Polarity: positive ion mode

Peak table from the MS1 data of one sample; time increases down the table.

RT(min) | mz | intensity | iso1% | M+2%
7.39 | 184.986 | 8.6e3 | - | -
7.39 | 217.104 | 5.8e3 | - | -
7.39 | 145.954 | 2.7e3 | - | -
7.39 | 493.319 | 1.4e4 | - | -
7.39 | 428.335 | 6.3e3 | 32 | -
7.39 | 186.981 | 3.5e3 | - | -
7.39 | 284.910 | 2.4e3 | - | -
7.39 | 560.411 | 2.3e3 | - | -
7.40 | 744.570 | 4.6e3 | - | -
7.40 | 201.975 | 2.7e3 | - | -
7.40 | 461.284 | 2.3e3 | - | -
7.40 | 479.337 | 2.4e3 | - | -
7.41 | 735.417 | 1.6e4 | 39 | 11
7.41 | 478.327 | 7.0e3 | - | -
7.41 | 518.320 | 5.4e3 | 23 | -
7.41 | 472.362 | 4.5e3 | - | -
7.41 | 337.105 | 3.3e3 | - | -
7.41 | 469.329 | 3.1e3 | - | -
7.42 | 504.344 | 3.3e3 | - | -
7.42 | 166.107 | 3.3e3 | - | -
7.42 | 189.114 | 2.4e3 | - | -
7.42 | 723.511 | 3.7e3 | - | -
7.43 | 764.531 | 3.8e3 | - | -
7.43 | 288.670 | 2.6e3 | - | -
7.44 | 560.370 | 1.6e4 | 27 | -
7.44 | 229.142 | 4.0e3 | - | -
7.44 | 676.452 | 2.6e3 | 38 | -
7.44 | 288.673 | 2.4e3 | - | -
7.44 | 546.484 | 1.0e4 | - | -
7.44 | 622.409 | 3.6e3 | - | -
7.46 | 435.181 | 5.8e3 | 31 | -
7.46 | 149.081 | 3.9e3 | - | -
7.46 | 779.537 | 3.3e3 | - | -
7.47 | 311.237 | 1.4e4 | 23 | -
7.47 | 351.218 | 8.8e3 | 32 | 18
7.47 | 506.493 | 4.5e3 | 39 | -
7.47 | 445.338 | 3.4e3 | - | -
7.47 | 247.167 | 2.8e3 | - | -
7.47 | 460.272 | 2.7e3 | - | -
7.47 | 518.357 | 2.7e3 | - | -
